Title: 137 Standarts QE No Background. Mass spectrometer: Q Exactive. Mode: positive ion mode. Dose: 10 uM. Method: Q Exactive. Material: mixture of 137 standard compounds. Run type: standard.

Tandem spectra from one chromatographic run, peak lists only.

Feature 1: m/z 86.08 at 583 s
tall, 20-100%: 85.0766 86.0435 86.0606 86.0798 86.0844 | medium, 5-20%: 86.0372 86.0735

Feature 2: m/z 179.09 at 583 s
tall, 20-100%: 137.0821 | medium, 5-20%: 95.0608 179.0927 | short, 0-5%: 110.0716 120.0559 138.1025 161.0821 162.1021

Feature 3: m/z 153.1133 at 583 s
tall, 20-100%: 111.0919 112.0872 136.0869 153.1133 | medium, 5-20%: 85.0766 95.0608 110.0715 111.0801 | short, 0-5%: 107.0859 109.0763 112.0358 135.1169

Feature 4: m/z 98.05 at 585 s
tall, 20-100%: 81.0453 98.0479 | medium, 5-20%: 87.0045 | short, 0-5%: 80.0504 83.0564

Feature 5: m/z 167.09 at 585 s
tall, 20-100%: 125.0823 167.0926 | medium, 5-20%: 109.0763 150.1026 | short, 0-5%: 149.0233

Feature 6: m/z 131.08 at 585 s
tall, 20-100%: 85.0766 88.0047 97.0100 115.9643 | medium, 5-20%: 89.9404 98.0479 107.9508 | short, 0-5%: 78.9993 111.0386 111.1160 116.9719 121.9667

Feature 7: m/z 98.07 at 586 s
tall, 20-100%: 81.0453 98.0717 | short, 0-5%: 83.0566 84.9222 86.0042

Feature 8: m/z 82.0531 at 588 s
tall, 20-100%: 81.0453 82.0486 82.0532 82.0656 | medium, 5-20%: 82.0210

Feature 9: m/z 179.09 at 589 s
tall, 20-100%: 137.0821 | medium, 5-20%: 95.0608 179.0926 | short, 0-5%: 120.0557 161.0822

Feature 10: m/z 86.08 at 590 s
tall, 20-100%: 86.0798 | short, 0-5%: 83.8847

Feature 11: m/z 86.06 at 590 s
tall, 20-100%: 85.0766 86.0435 86.0606 86.0798 86.0844 | medium, 5-20%: 86.0372 86.0735

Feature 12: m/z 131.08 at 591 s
tall, 20-100%: 85.0766 88.0047 97.0099 | medium, 5-20%: 89.9403 98.0478 115.9643 | short, 0-5%: 78.9996 80.0236 98.1146 107.9505 111.0817 116.9717 118.8603 120.9646 121.9661 131.0828

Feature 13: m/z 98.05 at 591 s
tall, 20-100%: 81.0452 98.0478 | medium, 5-20%: 81.0533 | short, 0-5%: 80.0505 86.0040 87.0041

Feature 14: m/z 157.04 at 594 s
tall, 20-100%: 79.0218 | medium, 5-20%: 111.0750 113.9635 115.9643 139.1116 | short, 0-5%: 97.0648 97.0765 97.1014 110.0712 111.0919 121.1012 133.9748

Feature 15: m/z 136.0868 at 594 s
tall, 20-100%: 95.0609 109.0763 136.0869 | medium, 5-20%: 96.0687 | short, 0-5%: 83.0610 91.0545 93.0452 94.0483 107.0608 108.0557 119.0605 121.0641

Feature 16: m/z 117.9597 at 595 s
tall, 20-100%: 76.9336 117.9598 | medium, 5-20%: 94.9441 100.1130

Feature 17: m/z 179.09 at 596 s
tall, 20-100%: 137.0821 | medium, 5-20%: 95.0608 179.0927 | short, 0-5%: 110.0715 120.0557

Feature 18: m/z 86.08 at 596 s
tall, 20-100%: 85.0766 86.0436 86.0606 86.0798 86.0845 | medium, 5-20%: 86.0373 86.0734

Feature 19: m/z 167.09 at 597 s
tall, 20-100%: 125.0823 167.0926 | medium, 5-20%: 109.0764 150.1025 | short, 0-5%: 149.0233

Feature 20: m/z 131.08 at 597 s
tall, 20-100%: 85.0766 88.0047 97.0099 98.0479 115.9641 | medium, 5-20%: 89.9403 107.9507 116.9721 131.0821 | short, 0-5%: 111.0007 111.0375

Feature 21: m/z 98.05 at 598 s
tall, 20-100%: 81.0453 98.0479 | medium, 5-20%: 81.0533 | short, 0-5%: 77.9994 81.0708 87.0046

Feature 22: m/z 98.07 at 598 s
tall, 20-100%: 98.0718 | medium, 5-20%: 81.0453 | short, 0-5%: 80.0501 83.0611 86.0038 87.0044

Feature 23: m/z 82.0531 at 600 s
tall, 20-100%: 82.0532 | short, 0-5%: 80.0502

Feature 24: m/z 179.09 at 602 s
tall, 20-100%: 137.0821 | medium, 5-20%: 95.0608 179.0925 | short, 0-5%: 110.0711 120.0558 138.1024 161.0819

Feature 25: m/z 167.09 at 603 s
tall, 20-100%: 125.0823 167.0925 | medium, 5-20%: 150.1024 | short, 0-5%: 109.0763 126.1025

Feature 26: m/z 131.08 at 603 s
tall, 20-100%: 85.0766 88.0047 97.0099 115.9642 | medium, 5-20%: 89.9402 98.0479 | short, 0-5%: 78.9995 90.0558 97.0764 107.9510 111.0379 116.9723

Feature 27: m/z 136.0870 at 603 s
tall, 20-100%: 95.0609 96.0687 109.0763 136.0869 | short, 0-5%: 83.0610 93.0452 109.0115 119.0605

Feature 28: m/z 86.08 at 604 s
tall, 20-100%: 85.0766 86.0435 86.0606 86.0798 86.0844 | medium, 5-20%: 86.0373 86.0736

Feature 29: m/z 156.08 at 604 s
tall, 20-100%: 110.0716 | medium, 5-20%: 98.0480 111.0920 114.0664 139.0740 | short, 0-5%: 97.0765 98.0970 139.1228 156.0765

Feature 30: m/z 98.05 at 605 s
tall, 20-100%: 81.0453 98.0479 | short, 0-5%: 81.0704 86.0039 87.0045

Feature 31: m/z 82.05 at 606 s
tall, 20-100%: 81.0454 82.0485 82.0532 82.0657 | medium, 5-20%: 82.0207

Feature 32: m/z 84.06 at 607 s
tall, 20-100%: 84.0450 84.0562 84.0639 | medium, 5-20%: 84.0813 | short, 0-5%: 83.0610

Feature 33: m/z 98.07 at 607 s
tall, 20-100%: 81.0453 98.0717 | short, 0-5%: 81.0532 83.0609 86.0042 87.0041

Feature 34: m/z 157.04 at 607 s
tall, 20-100%: 79.0218 115.9642 | medium, 5-20%: 111.0748 113.9638 133.9748 139.1117 | short, 0-5%: 83.0500 97.0653 97.1017 110.0718 111.0682 111.0811 111.0924 139.0746

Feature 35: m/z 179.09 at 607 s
tall, 20-100%: 137.0821 | medium, 5-20%: 95.0608 179.0926 | short, 0-5%: 110.0718 120.0558 138.1026 150.9507 161.0822

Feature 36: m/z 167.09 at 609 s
tall, 20-100%: 125.0823 167.0926 | medium, 5-20%: 109.0764 150.1024 | short, 0-5%: 124.0869

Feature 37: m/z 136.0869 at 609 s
tall, 20-100%: 95.0609 109.0763 136.0869 | medium, 5-20%: 96.0686 | short, 0-5%: 83.0610 91.0439 93.0451 108.0891 111.0925 119.0604 129.0529

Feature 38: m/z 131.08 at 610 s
tall, 20-100%: 85.0766 88.0048 97.0099 115.9644 | medium, 5-20%: 78.9995 89.9405 98.0479 116.9722 | short, 0-5%: 97.0762

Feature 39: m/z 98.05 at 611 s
tall, 20-100%: 81.0453 98.0479 | medium, 5-20%: 87.0047

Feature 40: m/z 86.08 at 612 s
tall, 20-100%: 85.0766 86.0436 86.0606 86.0799 86.0845 | medium, 5-20%: 86.0373 86.0736 | short, 0-5%: 86.0069

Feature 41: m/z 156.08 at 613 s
tall, 20-100%: 110.0715 | medium, 5-20%: 98.0479 111.0919 114.0665 139.0741 | short, 0-5%: 98.0968 139.1225 156.0770

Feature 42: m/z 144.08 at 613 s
tall, 20-100%: 111.0794 114.9565 116.9721 117.9800 | medium, 5-20%: 85.0401 98.0715 98.9617 100.0508 102.0664 112.0509 115.9641 120.9651 132.9666 144.0766 | short, 0-5%: 75.9458 84.9464 102.9567

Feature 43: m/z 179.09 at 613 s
tall, 20-100%: 137.0821 | medium, 5-20%: 95.0608 179.0926 | short, 0-5%: 110.0715 120.0559 161.0820

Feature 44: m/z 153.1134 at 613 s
tall, 20-100%: 112.0871 136.0869 153.1134 | medium, 5-20%: 85.0765 95.0607 110.0716 111.0797 111.0918 | short, 0-5%: 89.0023 95.0861 97.0651 107.0859 109.0762 112.0359

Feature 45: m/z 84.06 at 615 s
tall, 20-100%: 84.0450 84.0562 84.0639 | medium, 5-20%: 84.0812 | short, 0-5%: 83.0608

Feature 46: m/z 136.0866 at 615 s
tall, 20-100%: 95.0608 109.0762 136.0868 | medium, 5-20%: 96.0687 | short, 0-5%: 83.0609 87.1020 108.0890 111.9842 119.0606

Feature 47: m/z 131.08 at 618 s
tall, 20-100%: 85.0766 88.0047 97.0099 | medium, 5-20%: 78.9995 98.0479 115.9641 | short, 0-5%: 89.9404 97.0768 107.9509 116.9718 121.9664

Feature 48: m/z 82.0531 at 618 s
tall, 20-100%: 82.0531 | short, 0-5%: 77.9308

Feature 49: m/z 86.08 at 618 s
tall, 20-100%: 85.0765 86.0436 86.0606 86.0798 86.0844 | medium, 5-20%: 86.0373

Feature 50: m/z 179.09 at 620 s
tall, 20-100%: 137.0821 | medium, 5-20%: 95.0608 179.0928 | short, 0-5%: 120.0559 161.0825

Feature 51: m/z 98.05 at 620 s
tall, 20-100%: 81.0453 98.0479 | short, 0-5%: 80.0498 81.0707 87.0045

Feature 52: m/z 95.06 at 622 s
tall, 20-100%: 95.0608 | medium, 5-20%: 93.0702 | short, 0-5%: 78.0342

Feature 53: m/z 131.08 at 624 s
tall, 20-100%: 85.0765 88.0047 97.0099 115.9643 | medium, 5-20%: 89.9405 98.0479 116.9722 | short, 0-5%: 78.9995 107.9509 121.9662

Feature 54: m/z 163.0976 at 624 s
tall, 20-100%: 81.0453 122.0715 136.0869 163.0979 | medium, 5-20%: 82.0533 84.9602 95.0610 105.0340 123.0793 140.0825 | short, 0-5%: 89.0606 116.9517 121.0648 121.0765 135.0807 145.0654 146.0715 148.0875

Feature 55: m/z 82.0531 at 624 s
tall, 20-100%: 81.0453 82.0486 82.0532 82.0658

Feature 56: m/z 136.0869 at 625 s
tall, 20-100%: 95.0609 96.0686 109.0763 136.0870 | medium, 5-20%: 119.0604 | short, 0-5%: 77.9221 81.0455 83.0611 85.0763 93.0450 94.0656 107.0607 108.0891 121.0641

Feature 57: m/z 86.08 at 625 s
tall, 20-100%: 86.0799 | short, 0-5%: 80.9429

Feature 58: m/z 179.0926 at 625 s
tall, 20-100%: 137.0821 | medium, 5-20%: 95.0608 179.0926 | short, 0-5%: 110.0717 120.0556 138.1027 161.0819

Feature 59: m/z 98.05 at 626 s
tall, 20-100%: 81.0453 98.0479 | short, 0-5%: 79.0546 80.0498 86.0039 87.0048

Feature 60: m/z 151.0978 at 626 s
tall, 20-100%: 110.0716 111.0794 151.0976 | medium, 5-20%: 109.0764 124.0870 134.0715 | short, 0-5%: 82.0655 83.0606 84.0562 93.0451 93.0704 107.0857 109.0649 109.1015 123.0803 133.1012
